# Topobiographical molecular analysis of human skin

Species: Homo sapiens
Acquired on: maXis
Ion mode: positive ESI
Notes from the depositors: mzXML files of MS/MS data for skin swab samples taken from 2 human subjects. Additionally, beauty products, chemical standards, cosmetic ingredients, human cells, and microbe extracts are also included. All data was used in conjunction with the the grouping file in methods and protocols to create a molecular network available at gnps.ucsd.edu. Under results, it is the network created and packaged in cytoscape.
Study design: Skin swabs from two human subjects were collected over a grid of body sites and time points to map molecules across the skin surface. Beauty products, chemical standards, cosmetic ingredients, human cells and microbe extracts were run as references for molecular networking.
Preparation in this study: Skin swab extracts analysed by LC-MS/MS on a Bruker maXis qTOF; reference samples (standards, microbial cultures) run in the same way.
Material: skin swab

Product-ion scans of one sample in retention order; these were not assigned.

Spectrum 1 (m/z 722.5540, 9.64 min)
722.5522 | 999 / 720.6224 | 45 / 720.4788 | 24 /
720.1562 | 28 / 719.5170 | 23 / 718.6014 | 35 /
716.5119 | 25 / 715.5418 | 37 / 715.0427 | 47 /
714.5414 | 71 / 714.0430 | 41 / 429.2789 | 23 /
327.7635 | 29 / 298.7430 | 29 / 283.2647 | 97 /
233.1734 | 71 / 175.1343 | 40 / 173.1557 | 185 /
117.0912 | 41 / 116.1178 | 35 / 115.1119 | 80 /
115.0746 | 32

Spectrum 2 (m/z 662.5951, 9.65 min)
662.5891 | 799 / 660.5688 | 82 / 645.5686 | 118 /
548.3566 | 63 / 452.8520 | 63 / 424.3135 | 66 /
359.2636 | 68 / 307.2493 | 60 / 284.2653 | 156 /
284.2162 | 66 / 283.2634 | 999 / 281.2486 | 71 /
256.2616 | 63 / 256.2335 | 60 / 255.2334 | 123 /
237.1566 | 66 / 227.1984 | 77 / 214.1645 | 79 /
175.1275 | 63 / 174.1423 | 60 / 101.0607 | 68 /
96.0868 | 60

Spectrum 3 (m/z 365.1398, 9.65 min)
365.1354 | 999 / 363.2642 | 18 / 327.9423 | 26 /
283.2584 | 26 / 278.1487 | 29 / 258.0470 | 30 /
243.0980 | 30 / 129.9854 | 33

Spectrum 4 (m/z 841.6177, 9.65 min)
841.6151 | 598 / 839.6418 | 534 / 839.1375 | 999 /
838.9156 | 61 / 838.6361 | 954 / 838.5085 | 51 /
837.8621 | 61 / 837.5922 | 49 / 824.4268 | 49 /
805.7835 | 51 / 289.2373 | 65 / 233.2082 | 55 /
233.1746 | 129 / 231.1974 | 104 / 185.1357 | 49 /
183.2119 | 53 / 175.1354 | 82 / 173.1557 | 119 /
117.0899 | 125 / 115.1118 | 279 / 115.0799 | 59 /
98.1066 | 51

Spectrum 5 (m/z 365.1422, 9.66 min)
279.2040 | 521 / 243.1011 | 999 / 241.2338 | 396 /
229.0099 | 396 / 221.2275 | 479 / 193.1964 | 500 /
107.9664 | 437

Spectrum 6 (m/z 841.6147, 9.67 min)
841.6177 | 580 / 839.6404 | 627 / 839.5529 | 44 /
839.4505 | 55 / 839.2515 | 49 / 839.1407 | 999 /
838.9504 | 60 / 838.6359 | 779 / 838.1177 | 52 /
837.6101 | 54 / 837.5650 | 44 / 837.4863 | 49 /
830.1336 | 45 / 371.2460 | 55 / 299.2402 | 42 /
233.1739 | 101 / 231.1949 | 68 / 175.1334 | 84 /
174.1567 | 73 / 173.1535 | 231 / 117.0906 | 127 /
115.1136 | 119

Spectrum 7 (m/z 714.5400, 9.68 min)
714.5363 | 732 / 712.5244 | 248 / 711.5183 | 192 /
710.9934 | 211 / 503.3621 | 186 / 414.8361 | 223 /
407.2985 | 186 / 356.7829 | 273 / 347.2793 | 379 /
307.7474 | 304 / 307.2581 | 248 / 299.2388 | 242 /
298.7405 | 248 / 289.2296 | 186 / 269.7187 | 285 /
241.2181 | 174 / 233.1745 | 186 / 231.1973 | 515 /
174.1555 | 261 / 173.1536 | 999 / 117.0945 | 434 /
115.1113 | 254

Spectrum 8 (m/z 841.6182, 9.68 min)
841.6157 | 759 / 839.8571 | 88 / 839.7864 | 81 /
839.6382 | 876 / 839.3405 | 108 / 839.1370 | 983 /
838.6343 | 999 / 837.0611 | 67 / 793.5510 | 70 /
727.5049 | 103 / 369.2589 | 67 / 349.2592 | 70 /
289.2336 | 74 / 233.1764 | 123 / 231.1941 | 182 /
175.1343 | 135 / 173.1526 | 332 / 117.0915 | 211 /
116.1159 | 65 / 115.1115 | 175 / 115.0745 | 79 /
101.0626 | 72

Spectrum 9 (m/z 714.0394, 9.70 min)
714.0393 | 999 / 711.2387 | 90 / 711.0128 | 112 /
710.4847 | 74 / 359.2578 | 80 / 356.7785 | 102 /
337.2674 | 92 / 328.2596 | 100 / 327.7607 | 74 /
308.2533 | 92 / 299.2451 | 84 / 298.7396 | 240 /
289.2345 | 84 / 270.2217 | 106 / 269.7186 | 218 /
233.1719 | 188 / 231.1951 | 154 / 174.1559 | 170 /
173.1529 | 532 / 117.0911 | 188 / 115.1113 | 118 /
115.0744 | 80

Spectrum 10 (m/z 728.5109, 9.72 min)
728.5094 | 219 / 726.5342 | 201 / 726.0341 | 536 /
725.5327 | 999 / 725.0308 | 684 / 724.5577 | 22 /
717.0180 | 28 / 716.5164 | 21 / 231.1937 | 36 /
214.1570 | 32 / 173.1530 | 71 / 115.1111 | 47

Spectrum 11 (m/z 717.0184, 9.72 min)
717.0165 | 327 / 715.0430 | 353 / 714.5399 | 999 /
714.0373 | 750 / 356.7877 | 101 / 328.2598 | 125 /
327.7624 | 153 / 299.7462 | 129 / 298.7373 | 103 /
289.2363 | 282 / 283.2631 | 273 / 270.2249 | 113 /
269.7183 | 233 / 244.1763 | 101 / 233.1762 | 235 /
232.2007 | 165 / 231.1966 | 270 / 175.1354 | 143 /
174.1590 | 162 / 173.1545 | 654 / 117.0915 | 223 /
115.1129 | 362

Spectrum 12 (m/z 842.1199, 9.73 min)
842.1178 | 667 / 840.1367 | 321 / 840.0018 | 86 /
839.6375 | 929 / 839.3224 | 70 / 839.1361 | 999 /
839.0356 | 70 / 838.6362 | 868 / 832.4264 | 82 /
831.1395 | 68 / 830.1263 | 72 / 727.9904 | 100 /
429.2740 | 82 / 387.2700 | 76 / 356.7806 | 90 /
233.1731 | 94 / 231.1940 | 297 / 175.1319 | 160 /
174.1595 | 78 / 173.1545 | 276 / 117.0911 | 100 /
115.1123 | 162

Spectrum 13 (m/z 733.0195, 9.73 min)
733.0148 | 999 / 731.4791 | 146 / 730.5838 | 102 /
730.5251 | 226 / 730.0143 | 231 / 729.5154 | 138 /
729.0109 | 391 / 728.5126 | 173 / 727.3533 | 111 /
356.7843 | 107 / 345.2375 | 111 / 341.2631 | 98 /
308.8474 | 98 / 307.7443 | 107 / 306.7267 | 102 /
267.2340 | 98 / 254.2190 | 98 / 219.2211 | 107 /
216.9310 | 102 / 191.1771 | 115 / 162.0900 | 111 /
115.1120 | 178

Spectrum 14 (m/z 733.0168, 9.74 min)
733.0196 | 999 / 730.6920 | 100 / 730.6171 | 192 /
730.5455 | 128 / 730.0674 | 144 / 730.0163 | 148 /
729.5129 | 340 / 729.0117 | 539 / 728.3246 | 116 /
713.0280 | 128 / 577.3775 | 96 / 310.2783 | 148 /
309.2765 | 436 / 307.7549 | 92 / 301.2086 | 92 /
295.2657 | 88 / 281.2481 | 240 / 217.1274 | 88 /
211.1661 | 92 / 173.1578 | 104 / 133.0830 | 92 /
99.0442 | 120

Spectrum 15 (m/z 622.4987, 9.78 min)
622.4944 | 999 / 619.5988 | 288 / 619.4837 | 273 /
501.4552 | 348 / 492.2948 | 288 / 459.3183 | 288 /
440.0269 | 394 / 430.3219 | 288 / 373.2421 | 394 /
308.9417 | 303 / 307.2681 | 318 / 282.2516 | 273 /
273.1806 | 303 / 272.1989 | 333 / 265.8888 | 288 /
231.1938 | 333 / 227.1962 | 288 / 157.1244 | 288 /
155.1098 | 288 / 145.0136 | 363 / 141.1279 | 303 /
109.1014 | 348

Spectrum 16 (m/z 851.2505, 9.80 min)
808.9834 | 107 / 579.1413 | 107 / 504.1123 | 115 /
446.1202 | 133 / 445.1169 | 618 / 429.0855 | 148 /
374.1083 | 118 / 373.0934 | 163 / 372.0995 | 270 /
371.1001 | 999 / 359.0252 | 159 / 357.0641 | 122 /
355.0737 | 222 / 300.0609 | 137 / 299.0576 | 340 /
297.0832 | 204 / 285.0101 | 477 / 283.0284 | 181 /
281.0487 | 207 / 267.0013 | 111 / 225.0461 | 200 /
207.0311 | 126

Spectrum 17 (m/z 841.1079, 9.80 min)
841.1144 | 846 / 839.5140 | 60 / 839.2625 | 60 /
839.1389 | 962 / 839.0623 | 60 / 838.8544 | 64 /
838.7393 | 79 / 838.6340 | 999 / 838.5460 | 122 /
838.1486 | 57 / 831.1409 | 55 / 830.9815 | 59 /
793.5606 | 62 / 727.5004 | 62 / 227.2012 | 57 /
176.1392 | 84 / 175.1290 | 79 / 174.1576 | 64 /
173.1542 | 352 / 117.0920 | 164 / 115.1129 | 137 /
99.0818 | 80

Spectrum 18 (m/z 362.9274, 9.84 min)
361.0709 | 234 / 344.1645 | 222 / 343.1483 | 271 /
260.9261 | 234 / 226.9554 | 999 / 163.0737 | 974 /
107.9664 | 382 / 105.0368 | 456
